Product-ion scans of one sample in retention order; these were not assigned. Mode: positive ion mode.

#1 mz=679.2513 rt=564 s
116.9967 434 | 238.9726 296 | 255.0227 836 | 256.0315 328 | 266.9035 413
283.0348 561 | 284.0364 413 | 290.9915 497 | 335.9186 328 | 336.8333 6055
337.8341 1650 | 338.8399 413 | 360.9485 497 | 364.8420 10000 | 364.9149 593
365.8436 2455 | 366.8474 656 | 378.9391 561 | 388.9524 466 | 662.8970 317
669.9635 476 | 675.9758 646 | 676.0554 582 | 676.9292 667 | 676.9508 349
676.9611 466 | 677.0007 349 | 677.4150 413

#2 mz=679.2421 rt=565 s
116.9970 205 | 153.9761 271 | 155.0582 246 | 174.9915 230 | 179.9995 213
182.9599 246 | 255.0272 304 | 266.9100 279 | 283.0326 517 | 296.9260 378
302.9886 205 | 321.0311 222 | 336.8340 4688 | 337.8343 1445 | 338.8375 230
360.9526 410 | 364.8417 10000 | 365.8441 2939 | 366.8426 279 | 378.9432 640
395.0410 238 | 529.9209 213 | 662.9206 296 | 674.9862 222 | 675.0255 230
675.9733 320 | 676.0637 246 | 676.9833 698

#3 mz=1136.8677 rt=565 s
95.0074 474 | 98.9646 511 | 104.9824 474 | 106.9957 435 | 132.9801 417
146.9944 1118 | 148.9671 398 | 165.9279 474 | 194.0620 398 | 213.0164 454
222.1325 493 | 236.9964 417 | 238.0101 435 | 276.9674 417 | 307.0186 606
309.0284 10000 | 310.0326 4658 | 317.9185 398 | 347.9651 417 | 600.9409 757
640.9597 435 | 1100.8212 435 | 1132.7589 435 | 1132.9346 511 | 1133.4413 435
1133.8647 454 | 1133.9805 814 | 1134.9453 493

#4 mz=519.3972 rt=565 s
104.9490 5443 | 108.9754 3666 | 120.9670 2333 | 124.9600 2555 | 138.9702 2222
162.9444 10000 | 176.9493 2333 | 176.9899 3000 | 177.9493 3666 | 181.0088 2555
192.9645 2111 | 202.9766 1777 | 220.9741 5000 | 244.9430 2333 | 262.9556 3554
263.9513 1666 | 323.0325 4110 | 324.0343 2000 | 328.9945 2222 | 336.8376 1444
350.9594 2555 | 364.8380 3445 | 376.8892 1889 | 449.0442 2889 | 504.0771 4778
515.9449 2222 | 516.9736 1666

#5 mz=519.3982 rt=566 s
96.0116 3158 | 104.9479 3553 | 104.9846 2500 | 106.9649 3026 | 106.9982 2632
107.8774 3421 | 118.9906 2763 | 132.9826 2763 | 142.9698 3158 | 150.9507 2632
151.9583 2895 | 157.9497 3421 | 161.0053 2632 | 162.9820 2763 | 170.9731 2632
176.9460 6711 | 176.9855 2763 | 180.0024 2763 | 202.9817 2895 | 218.9634 6842
220.9755 3553 | 248.9908 3553 | 262.9513 10000 | 284.0706 2895 | 364.8488 4737
412.8628 2632 | 499.0069 2763 | 517.0072 5263

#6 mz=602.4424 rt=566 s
120.9627 780 | 162.9465 993 | 172.9945 887 | 175.0194 851 | 183.9486 1064
202.9290 816 | 218.9866 780 | 220.9584 816 | 226.9750 957 | 227.0139 745
239.9582 887 | 260.8970 3759 | 261.9031 957 | 275.0428 745 | 286.9249 887
295.9526 851 | 306.9279 780 | 316.9163 7943 | 317.9230 2022 | 318.9374 1490
364.8441 10000 | 365.8463 3157 | 386.9698 922 | 409.0435 780 | 411.0300 1560
598.9537 1631 | 599.9021 1419 | 600.1255 780

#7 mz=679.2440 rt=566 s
109.0136 214 | 203.9864 239 | 232.8904 222 | 243.9148 231 | 261.9015 282
289.0056 222 | 328.9084 222 | 336.8332 4727 | 337.8349 1752 | 338.8449 316
358.9686 231 | 360.9398 248 | 364.8418 10000 | 365.8444 2034 | 366.8431 342
366.9726 231 | 373.9649 231 | 396.9634 222 | 437.0021 222 | 494.8681 291
600.9951 222 | 675.9431 239 | 675.9789 325 | 676.0274 256 | 676.0754 419
676.9470 538 | 676.9809 726 | 677.0237 504

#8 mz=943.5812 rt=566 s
118.9927 802 | 158.9829 641 | 159.9868 695 | 173.0128 775 | 206.9719 641
213.9786 829 | 260.7481 641 | 279.0088 641 | 316.9168 4731 | 317.9230 1711
364.8374 1738 | 365.8406 1096 | 392.9074 668 | 465.8977 668 | 598.9415 802
600.9594 10000 | 601.9669 3235 | 602.9727 1471 | 603.9365 749 | 612.9170 641
799.8781 641 | 939.0021 883 | 939.9858 722 | 940.0707 668 | 940.4855 989
940.9771 2032 | 941.8934 1604 | 941.9526 1256

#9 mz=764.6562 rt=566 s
108.9846 883 | 121.0065 794 | 153.9936 765 | 204.9867 735 | 235.9636 765
260.9086 853 | 283.0361 10000 | 284.0381 2471 | 290.9831 765 | 296.9947 765
307.0052 1030 | 314.9316 970 | 336.8331 1177 | 336.9348 765 | 352.9395 735
364.8431 1382 | 446.9414 794 | 475.9461 853 | 486.9741 883 | 656.4692 735
747.0417 1088 | 760.9427 1617 | 761.0287 1118 | 761.4427 735 | 761.9244 1059
762.0387 1853 | 762.9520 2734 | 763.0543 2059

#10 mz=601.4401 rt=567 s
88.9868 1074 | 95.0037 1074 | 98.9627 1028 | 122.0054 1028 | 163.0176 1122
168.9497 1074 | 173.0081 1028 | 196.9885 1122 | 200.9889 1261 | 205.0238 1074
206.9297 1074 | 213.9421 1074 | 213.9895 1261 | 227.9522 1402 | 260.9710 1074
278.9721 1589 | 288.9078 1168 | 364.8448 10000 | 365.8460 3224 | 366.8419 1402
367.9633 1074 | 413.0447 1355 | 532.9867 1261 | 544.9685 1074 | 564.9945 1122
597.9695 1589 | 598.9451 2757 | 598.9813 2430

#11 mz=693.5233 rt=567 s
116.0242 1866 | 116.9939 2388 | 173.0124 4628 | 201.0030 2240 | 224.9407 1941
255.0245 10000 | 256.0251 3060 | 283.0280 3209 | 285.0094 1941 | 290.9883 1941
309.0283 2240 | 310.0337 3209 | 364.8402 2762 | 376.9312 4328 | 380.8042 2464
411.0277 1941 | 660.9818 2314 | 674.9645 2240 | 676.1243 2240 | 684.4676 2762
684.9686 2986 | 686.9388 2016 | 689.9700 4328 | 690.0642 2388 | 690.4542 3134
690.9583 3433 | 691.6242 2314 | 691.9760 3134

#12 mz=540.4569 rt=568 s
98.9655 460 | 100.9435 355 | 100.9794 368 | 106.9977 552 | 128.9495 526
132.9964 644 | 140.9805 355 | 147.0005 578 | 158.9952 328 | 162.9793 328
174.9711 473 | 192.9668 2864 | 194.9813 1261 | 208.9476 552 | 210.9628 10000
211.9650 1603 | 212.9655 591 | 232.9266 328 | 247.9411 368 | 283.0511 434
286.8943 328 | 299.0679 421 | 455.9645 342 | 494.1173 342 | 537.0587 434
537.1011 421 | 537.9844 657 | 538.0203 434

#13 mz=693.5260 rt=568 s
110.9894 1657 | 115.0184 3497 | 116.9958 4783 | 132.9778 2454 | 173.0169 4476
174.9917 1902 | 232.9874 2269 | 247.0458 1840 | 255.0246 10000 | 274.9403 1717
281.0166 2086 | 283.0359 3617 | 309.0293 2760 | 310.0301 1902 | 376.9317 2147
380.8040 2269 | 604.8879 1902 | 684.4139 3190 | 684.4739 4724 | 684.9619 3067
685.4596 2209 | 688.9870 1840 | 689.9711 5521 | 690.0282 1840 | 690.9543 2331
691.0290 1779 | 691.4630 3005 | 691.9576 3067

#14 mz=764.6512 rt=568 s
100.9766 805 | 132.9962 805 | 141.0018 1331 | 160.9988 1083 | 172.9928 1083
176.9649 898 | 223.9965 805 | 283.0345 10000 | 284.0362 2663 | 300.9717 836
307.0131 1672 | 318.9327 836 | 336.8313 805 | 359.0285 991 | 364.8430 898
383.0156 1207 | 396.0489 1547 | 416.9468 836 | 447.9625 805 | 465.0088 867
544.9623 1022 | 619.9614 805 | 727.0267 1083 | 760.9362 1300 | 761.9888 1765
762.0497 3034 | 762.9255 2260 | 763.0310 2972

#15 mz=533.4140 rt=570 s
154.9741 8387 | 165.9689 7422 | 176.9306 6452 | 216.9824 6452 | 252.9829 6130
258.9604 6774 | 260.9029 7100 | 264.8524 6130 | 280.0419 6452 | 282.0509 7100
382.7473 10000 | 398.8582 6130 | 489.8902 7100 | 498.8735 6130 | 529.9714 7100
530.0035 6774 | 531.0003 9678 | 531.8670 6452

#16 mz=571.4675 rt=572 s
92.9918 364 | 104.9843 579 | 107.8799 479 | 108.0051 347 | 109.0174 364
120.9689 347 | 130.9753 380 | 135.0089 479 | 137.0183 562 | 142.9551 347
146.9965 364 | 154.9762 430 | 156.9712 595 | 161.0035 397 | 164.9945 430
172.9950 397 | 189.9777 380 | 192.9634 413 | 243.0117 364 | 260.9008 397
314.9412 397 | 336.8333 1141 | 364.8399 1289 | 411.0311 10000 | 412.0328 4050
413.0411 909 | 436.4110 364 | 459.0327 364

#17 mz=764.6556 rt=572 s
106.9975 474 | 109.0128 930 | 116.9977 684 | 162.9799 456 | 250.8437 474
260.9977 562 | 283.0347 10000 | 284.0369 825 | 284.9748 491 | 307.0185 1333
308.0159 614 | 309.0285 1000 | 336.8344 614 | 364.8391 877 | 422.7446 614
677.8818 825 | 678.8814 474 | 697.9260 579 | 727.0246 649 | 759.9080 579
760.8886 509 | 760.9467 807 | 761.2547 544 | 761.9622 1158 | 762.0339 1526
762.4393 1140 | 762.9732 1123 | 763.0353 1561

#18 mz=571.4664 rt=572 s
142.9433 578 | 154.9615 651 | 156.9752 1277 | 165.0304 626 | 194.9793 530
195.9907 578 | 210.9271 819 | 220.9725 602 | 242.9314 602 | 242.9779 626
258.8864 530 | 260.9008 1060 | 262.9440 530 | 277.0034 578 | 283.0359 940
311.0459 674 | 334.8997 771 | 336.8326 3157 | 364.8365 1880 | 411.0305 10000
412.0325 3735 | 412.9386 674 | 413.0295 1252 | 515.9731 626 | 519.0383 674
527.8134 602 | 551.9869 795 | 569.9327 699

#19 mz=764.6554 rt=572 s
113.0446 518 | 135.0113 537 | 162.9867 500 | 166.9687 518 | 270.9443 518
283.0352 10000 | 284.0382 2223 | 285.0442 556 | 307.0135 1111 | 308.0185 926
309.0322 1333 | 311.0424 1111 | 336.8324 500 | 340.9201 630 | 364.8419 1408
437.9947 852 | 484.9053 518 | 486.9225 666 | 544.9557 722 | 727.0403 518
728.0284 926 | 736.9118 500 | 760.9166 870 | 760.9531 1093 | 762.0337 2315
762.8590 518 | 762.9265 648 | 763.0353 2018

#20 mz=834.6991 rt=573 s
95.0073 613 | 198.9565 613 | 232.9870 1462 | 246.9592 637 | 269.0345 590
304.9633 755 | 309.0296 10000 | 310.0320 1887 | 337.8557 590 | 364.8531 1061
393.0326 613 | 423.9799 590 | 444.0504 613 | 520.9494 590 | 530.8586 684
589.4158 590 | 668.0482 1487 | 669.0408 1321 | 670.0515 613 | 829.9717 708
830.9124 991 | 830.9648 684 | 831.4380 590 | 831.9016 590 | 831.9487 708
832.0363 873 | 832.9160 1108 | 833.0253 778

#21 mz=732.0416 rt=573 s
97.0247 708 | 129.9970 826 | 137.0045 737 | 222.9773 708 | 248.9527 1062
255.0248 1091 | 258.9600 797 | 309.0294 10000 | 310.0326 1475 | 311.0366 944
313.9301 737 | 336.8302 1180 | 365.0215 737 | 389.9302 826 | 411.0548 1033
444.9044 1091 | 470.9032 767 | 590.9800 1003 | 646.9401 856 | 672.9661 944
727.9475 856 | 728.0018 767 | 728.9406 2212 | 729.3622 797 | 729.9016 1829
729.9402 1210 | 730.0511 1475 | 730.4575 737

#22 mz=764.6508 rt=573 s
95.0450 556 | 175.0606 461 | 233.0808 867 | 261.0099 461 | 283.1482 10000
284.1514 2873 | 307.1375 1829 | 308.1412 975 | 311.1677 596 | 336.9705 447
351.0687 434 | 364.9866 474 | 379.1064 501 | 429.1291 474 | 460.2068 556
463.1181 474 | 463.1624 447 | 727.3149 596 | 728.3263 488 | 745.3186 528
760.2515 515 | 761.2120 501 | 761.2454 447 | 761.2931 651 | 761.3368 745
762.2427 705 | 762.3568 2791 | 762.7406 528

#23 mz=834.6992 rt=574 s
99.0023 523 | 117.0406 523 | 123.0324 636 | 133.0290 568 | 135.0241 659
147.0487 614 | 169.0587 545 | 205.1059 545 | 269.1490 704 | 289.0775 682
307.1327 568 | 309.1537 10000 | 310.1576 1727 | 311.1693 568 | 344.6644 568
364.9977 1090 | 425.2321 591 | 494.1568 568 | 525.1205 568 | 555.1220 545
589.2092 772 | 669.3179 568 | 811.3990 545 | 830.2373 614 | 831.2214 954
831.2734 772 | 832.2766 772 | 832.3598 3067

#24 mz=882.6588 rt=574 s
135.0264 1724 | 147.0559 1862 | 163.0168 1656 | 163.0473 1724 | 173.0858 2483
200.9482 1656 | 227.1106 4137 | 243.0789 1724 | 253.1201 1656 | 261.0035 2345
293.0520 1656 | 309.1560 7448 | 310.1528 1793 | 336.9676 2000 | 364.9976 4621
387.0193 2483 | 389.0319 2137 | 412.2167 1724 | 539.1877 2896 | 543.1835 1793
601.1794 1862 | 629.1466 2137 | 631.1682 2552 | 878.3812 7242 | 879.3801 10000
880.2570 2483 | 880.3502 1793 | 880.4026 3518

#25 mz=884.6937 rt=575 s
115.0617 1608 | 117.0405 774 | 163.0093 774 | 173.0854 1459 | 196.9782 804
227.1087 3392 | 228.1127 1846 | 238.9901 893 | 255.0680 744 | 261.0407 774
269.1390 834 | 361.0552 744 | 364.9875 1310 | 403.0628 744 | 516.1100 863
547.2078 774 | 549.2789 744 | 553.1143 774 | 573.2203 1875 | 619.7714 774
628.1028 744 | 629.1541 1250 | 631.1584 1012 | 880.3671 744 | 881.3021 1250
881.3127 1042 | 881.4094 744 | 882.3160 10000

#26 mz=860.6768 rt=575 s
91.0178 1239 | 131.0374 826 | 145.0573 826 | 215.0652 826 | 219.0509 826
261.1193 856 | 278.1371 1121 | 309.1505 1239 | 311.1013 797 | 311.1714 826
324.7852 797 | 336.9745 974 | 339.2064 856 | 364.9900 1387 | 545.2028 974
559.1881 856 | 662.3485 1003 | 680.3459 10000 | 681.3500 4336 | 682.3493 1062
840.3116 1062 | 842.3223 914 | 843.3298 826 | 856.8102 1681 | 857.3131 2949
857.8105 2095 | 858.2419 885 | 858.3083 1888

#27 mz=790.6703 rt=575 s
98.0625 1812 | 121.0528 1611 | 131.0488 1678 | 136.0238 1544 | 139.0191 1678
151.0162 1812 | 177.0890 1812 | 195.0135 1611 | 197.0814 1544 | 201.1202 1544
214.0316 1611 | 285.0062 1611 | 309.1552 10000 | 310.1544 3491 | 327.0943 1879
331.1133 1746 | 336.9708 1746 | 347.1193 1544 | 364.9904 2416 | 375.0306 1611
450.0763 1544 | 476.1805 1544 | 503.0946 2551 | 534.2795 2013 | 685.6467 1746
787.2678 5637 | 788.2570 4898 | 788.3412 4699

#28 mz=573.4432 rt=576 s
95.0476 1601 | 107.0387 1333 | 117.0278 1601 | 145.0406 1467 | 146.0285 1867
151.0162 2534 | 177.0917 1467 | 204.1052 1534 | 215.0828 1400 | 217.0462 1333
220.1231 1534 | 225.0220 1333 | 261.0050 4866 | 261.0374 2201 | 262.0039 1534
262.0436 1733 | 263.0759 1400 | 277.0690 1400 | 279.1241 1467 | 304.1150 1601
304.8295 1534 | 336.9687 9670 | 337.9693 4601 | 338.9685 1534 | 364.9884 10000
381.1801 1400 | 536.7866 1666 | 571.2194 2134

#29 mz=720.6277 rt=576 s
110.9972 1714 | 111.0355 1953 | 141.0576 1238 | 233.0800 1857 | 271.1487 1429
272.0823 1429 | 283.1494 10000 | 284.1532 3429 | 289.1171 1524 | 307.1391 4858
308.1438 1429 | 309.1547 2953 | 315.1662 1571 | 316.0856 1333 | 340.6650 1238
380.9552 2858 | 385.6561 1618 | 420.4706 1382 | 501.1648 1762 | 643.2528 1762
683.3143 2618 | 684.3237 1382 | 685.2513 1714 | 716.2449 1905 | 717.2496 3000
717.3505 1809 | 718.2688 2095 | 718.3305 3763

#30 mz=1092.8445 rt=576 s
95.0456 435 | 97.0619 435 | 118.0450 473 | 131.0147 416 | 219.0921 416
255.1347 397 | 261.0411 699 | 278.0492 492 | 309.1539 10000 | 310.1569 1305
318.0855 397 | 336.9611 681 | 353.0962 548 | 389.0714 397 | 487.1176 510
579.1878 473 | 693.2618 435 | 706.2281 435 | 755.7007 510 | 786.2484 454
840.1299 416 | 859.7574 529 | 987.3779 416 | 1087.2786 510 | 1088.3224 454
1088.5964 586 | 1090.3364 510 | 1091.2806 567

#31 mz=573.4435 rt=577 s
97.0949 500 | 130.0743 500 | 138.1338 479 | 151.0741 500 | 196.1287 458
221.1508 438 | 222.1656 521 | 225.2254 479 | 228.1589 438 | 252.1619 438
261.1080 1000 | 261.1456 479 | 280.2400 500 | 284.2749 479 | 292.2240 438
311.7486 479 | 337.1009 3625 | 338.1075 917 | 365.1357 2042 | 366.1365 1813
395.3763 458 | 491.3667 438 | 514.4559 438 | 515.4214 458 | 571.1151 458
571.4341 562 | 571.7971 500 | 573.4473 10000

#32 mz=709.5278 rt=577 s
309.2775 1089 | 310.2816 263 | 365.1350 10000 | 366.1380 3057 | 367.1426 540
707.5442 213 | 709.5355 688

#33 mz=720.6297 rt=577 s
95.0846 1260 | 105.0676 904 | 117.0905 1041 | 121.0969 740 | 137.1315 822
141.1138 904 | 177.0895 1041 | 231.1939 1233 | 233.1715 1808 | 261.1072 986
283.2610 10000 | 284.2695 1781 | 294.7545 767 | 307.2607 5454 | 308.2631 2137
309.2746 2959 | 381.1071 2686 | 382.1133 1178 | 429.3009 959 | 501.3709 931
521.3967 795 | 683.5849 2192 | 700.0097 876 | 705.5507 767 | 717.5177 1014
718.5267 904 | 718.6138 2083 | 720.6331 7617

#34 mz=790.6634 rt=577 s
107.0829 1335 | 125.0937 830 | 149.1355 939 | 166.0944 830 | 175.1510 939
177.1572 830 | 193.1581 830 | 243.1701 939 | 249.1559 1047 | 309.1773 1263
309.2791 10000 | 310.2811 2418 | 311.2897 2781 | 315.2864 867 | 337.1016 1986
365.1339 1481 | 367.1982 1083 | 416.3236 1083 | 514.3900 867 | 726.5844 867
727.5225 975 | 743.5389 867 | 787.5519 2311 | 788.5842 3176 | 788.6491 3320
789.0531 1588 | 789.1275 1697 | 790.6741 8701

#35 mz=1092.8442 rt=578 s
109.1030 508 | 139.1076 445 | 189.0847 508 | 207.2121 466 | 219.1385 530
219.2091 445 | 247.2546 487 | 271.1260 466 | 309.2774 10000 | 310.2812 1716
311.2724 763 | 368.4335 424 | 372.2519 445 | 397.2776 466 | 482.0768 424
498.2124 445 | 548.4412 635 | 597.4413 614 | 649.4901 445 | 865.5497 466
931.6747 466 | 952.6611 487 | 953.9011 508 | 1088.7771 742 | 1089.7861 805
1090.7493 742 | 1090.8204 847 | 1092.8490 4365

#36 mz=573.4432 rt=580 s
91.0523 883 | 107.9701 883 | 109.0615 772 | 109.1031 845 | 123.9356 735
127.1142 772 | 201.1302 845 | 246.2334 772 | 251.1243 919 | 261.1075 2390
261.1466 772 | 281.2444 1875 | 282.2538 1140 | 284.2648 809 | 299.2609 809
327.0905 992 | 337.1049 5991 | 338.1101 1875 | 365.1401 3567 | 369.2316 919
377.3866 845 | 397.3926 772 | 409.3835 919 | 412.3616 845 | 438.8463 772
537.4830 1360 | 571.4739 992 | 573.4503 10000

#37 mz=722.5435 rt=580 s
111.1162 693 | 149.1328 901 | 233.1732 739 | 256.2446 693 | 283.1476 716
283.2623 10000 | 284.2651 3279 | 285.2693 762 | 307.2641 1016 | 309.2828 1108
381.1092 1639 | 382.1172 762 | 469.2823 878 | 485.3519 716 | 641.4478 970
714.0451 786 | 718.5267 716 | 718.6167 1293 | 719.4915 786 | 719.5061 1201
719.5400 1293 | 719.6219 1940 | 719.8812 1063 | 720.2100 1639 | 720.5447 1108
720.6329 8638 | 720.8882 993 | 722.5510 5474

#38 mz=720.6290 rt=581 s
169.1213 607 | 173.1536 787 | 175.1307 876 | 177.0968 607 | 193.1186 831
197.0905 674 | 233.1723 876 | 283.2617 10000 | 284.2648 3303 | 285.2672 629
307.2645 2090 | 308.2711 742 | 310.2760 696 | 323.2607 764 | 381.1070 1281
382.1103 742 | 385.2872 944 | 412.3796 607 | 705.5362 719 | 715.5228 652
716.5253 674 | 717.5234 1169 | 717.5629 1304 | 718.4987 764 | 718.5403 674
718.6154 3506 | 720.6317 7100

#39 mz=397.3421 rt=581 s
105.0686 393 | 107.0878 361 | 109.0935 328 | 117.0726 377 | 121.0705 377
122.1096 344 | 124.0484 328 | 130.0696 328 | 146.1132 377 | 147.1135 410
159.1152 426 | 161.1278 377 | 175.9471 361 | 179.9091 393 | 193.1440 344
195.1201 754 | 197.0149 361 | 226.8961 393 | 229.1899 393 | 231.9370 361
285.2631 377 | 329.3152 344 | 345.8551 361 | 352.2849 361 | 377.3302 525
379.3339 344 | 395.3680 1655 | 397.3455 10000

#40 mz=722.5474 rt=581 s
117.0906 670 | 173.1528 1635 | 175.1321 735 | 191.1763 686 | 221.1531 490
233.1741 523 | 251.1618 588 | 269.7191 474 | 282.2412 572 | 283.2620 10000
284.2637 2059 | 289.2347 523 | 307.2579 1013 | 308.2617 572 | 309.2704 490
365.1361 768 | 381.1154 801 | 641.4621 523 | 686.4411 490 | 715.0268 555
718.6188 850 | 719.5333 1013 | 719.6208 1356 | 720.0045 523 | 720.2109 490
720.5501 1095 | 720.6313 5688 | 722.5501 6929

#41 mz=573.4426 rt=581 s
155.1082 706 | 182.1641 706 | 219.0589 743 | 237.1802 743 | 261.1065 3235
261.1462 1263 | 262.1143 781 | 280.2264 1376 | 281.2375 706 | 283.2698 706
291.1947 818 | 299.2547 1263 | 317.2413 818 | 323.2912 1710 | 324.3039 818
331.9876 743 | 333.2059 818 | 335.1893 781 | 337.1061 3010 | 338.1068 1263
353.2744 743 | 365.1335 2861 | 366.1333 1115 | 397.3447 1152 | 411.3612 781
491.3221 1115 | 553.4152 967 | 573.4451 10000

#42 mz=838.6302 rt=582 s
115.1115 3062 | 117.0867 1921 | 173.1520 2598 | 175.1301 1602 | 223.1295 1282
227.1994 5161 | 233.1753 1423 | 269.2440 1566 | 308.2602 1459 | 309.2774 8433
310.2812 6973 | 313.2173 1139 | 337.0986 1317 | 365.1302 1210 | 384.3815 2988
397.3368 1708 | 444.4152 1317 | 662.6097 4163 | 663.6166 1282 | 664.5995 1246
680.6160 3772 | 834.7029 5127 | 835.7025 3843 | 836.1175 1353 | 836.6167 1566
836.6552 2100 | 836.7166 3381 | 838.6379 10000

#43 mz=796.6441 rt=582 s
93.0668 852 | 109.0967 815 | 121.0990 1000 | 135.1150 1037 | 145.1008 1630
157.1252 815 | 173.1494 1407 | 185.1359 815 | 227.1985 6479 | 228.2024 2260
230.9812 1037 | 233.1770 852 | 251.1587 852 | 261.1207 963 | 263.1228 1000
267.1532 1111 | 271.0505 815 | 271.1651 852 | 271.2044 852 | 357.2390 852
359.2146 926 | 367.2626 815 | 397.3466 2703 | 428.2650 815 | 513.3152 889
793.6141 1482 | 793.6856 889 | 796.6422 10000

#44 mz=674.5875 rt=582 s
122.1096 778 | 149.0574 858 | 163.0740 992 | 175.9524 670 | 281.2484 1046
283.2611 3352 | 284.2625 804 | 307.2623 4316 | 308.2636 1663 | 309.2747 1555
331.1827 1019 | 337.1035 4585 | 361.2322 2922 | 365.1339 10000 | 366.1299 697
377.3223 724 | 379.2406 804 | 391.2450 1287 | 409.3714 697 | 457.3518 831
488.3344 778 | 639.5571 2037 | 640.5640 1099 | 641.5347 697 | 671.4814 831
671.5225 858 | 672.5091 1501 | 674.5947 1313

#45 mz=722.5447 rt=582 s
108.0857 355 | 115.1097 414 | 117.0892 541 | 173.1515 812 | 175.1320 406
231.1927 330 | 233.1719 414 | 283.2616 5396 | 284.2650 999 | 307.2575 516
335.2886 347 | 365.1324 618 | 381.1086 1032 | 383.2485 288 | 714.0381 406
714.5392 440 | 715.0505 575 | 718.6218 668 | 719.5145 338 | 719.6250 601
719.8809 508 | 720.2081 745 | 720.4914 305 | 720.5563 728 | 720.6348 3367
720.7568 347 | 722.5503 10000

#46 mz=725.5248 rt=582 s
115.1097 1475 | 117.0914 1747 | 135.0758 577 | 173.1524 1891 | 174.1539 945
175.1324 609 | 227.0968 513 | 231.1893 1266 | 233.1760 1186 | 283.2620 1490
285.2639 657 | 365.1304 545 | 371.2347 961 | 381.1037 1058 | 430.2958 561
641.4502 705 | 714.5408 769 | 721.5551 1074 | 721.6355 689 | 722.0319 545
722.1924 705 | 722.3169 641 | 722.5518 10000 | 723.0518 9873 | 723.1405 497
723.5543 7065 | 723.6401 721 | 725.5319 9165

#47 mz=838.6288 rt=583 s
115.1120 1853 | 117.0904 1202 | 173.1522 2078 | 175.1301 815 | 204.1582 672
227.1983 4907 | 269.2504 672 | 291.2131 713 | 307.2557 978 | 309.2768 3157
310.2787 2546 | 311.2829 1508 | 315.2861 835 | 365.1342 1323 | 391.2139 896
503.3519 754 | 509.4307 978 | 599.4593 733 | 603.4946 1100 | 662.6075 1752
663.6195 794 | 680.6180 1018 | 681.6200 754 | 834.6996 2220 | 835.6146 733
835.7076 3584 | 836.7189 1466 | 838.6349 10000

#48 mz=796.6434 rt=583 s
95.0457 714 | 161.0875 776 | 168.1143 745 | 177.0829 776 | 192.1506 776
227.1993 7207 | 228.1286 870 | 228.2044 901 | 243.1481 776 | 270.2281 776
298.7338 839 | 310.2792 994 | 328.7570 839 | 357.2879 776 | 365.1381 963
389.7603 745 | 400.3106 745 | 423.3665 1149 | 464.3109 745 | 505.3867 745
515.3293 963 | 691.6965 745 | 727.5808 745 | 792.6834 776 | 793.6009 3105
793.6216 1583 | 794.6168 1708 | 796.6417 10000

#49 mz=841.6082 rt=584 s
115.1103 2335 | 117.0904 1410 | 173.1535 1587 | 175.1298 991 | 185.1304 1036
186.1272 661 | 227.1967 4009 | 228.2028 1234 | 231.1925 1697 | 233.1740 2159
261.1045 683 | 269.2477 837 | 291.2094 1058 | 296.2561 749 | 347.2751 837
365.1298 837 | 427.2975 837 | 465.3394 661 | 561.3946 793 | 662.6062 617
680.6078 903 | 681.6245 705 | 837.6170 1234 | 838.6313 9980 | 839.1324 10000
839.6427 6897 | 839.9000 639 | 841.6130 5727

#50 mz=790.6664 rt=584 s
95.0835 599 | 107.0836 599 | 109.1016 790 | 141.1109 899 | 148.1122 763
168.0936 599 | 184.8897 627 | 195.1218 627 | 237.1128 681 | 283.1393 681
283.2664 681 | 295.1897 627 | 307.2622 627 | 309.2766 7983 | 310.2760 1008
353.3378 927 | 365.1357 654 | 366.1187 681 | 425.1724 654 | 432.9060 681
441.3524 899 | 485.2899 681 | 498.3538 627 | 591.3817 627 | 787.5595 1254
788.5568 1771 | 788.6546 2507 | 790.6734 10000

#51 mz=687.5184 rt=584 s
141.1124 828 | 193.1937 828 | 229.1898 795 | 255.2297 1292 | 283.2653 1953
285.2440 795 | 309.2765 8975 | 310.2834 1722 | 317.2023 994 | 333.1913 828
401.2273 1390 | 411.3583 1126 | 446.9586 828 | 481.3590 828 | 551.4944 828
599.5126 960 | 616.9381 927 | 638.0989 861 | 651.5457 1126 | 673.5525 960
679.1418 828 | 684.4570 1259 | 684.4941 1589 | 684.5344 1093 | 685.0261 1953
685.4967 2749 | 685.5269 1523 | 687.5139 10000

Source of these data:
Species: Homo sapiens
Instrument: maXis
Material: skin swab
Study: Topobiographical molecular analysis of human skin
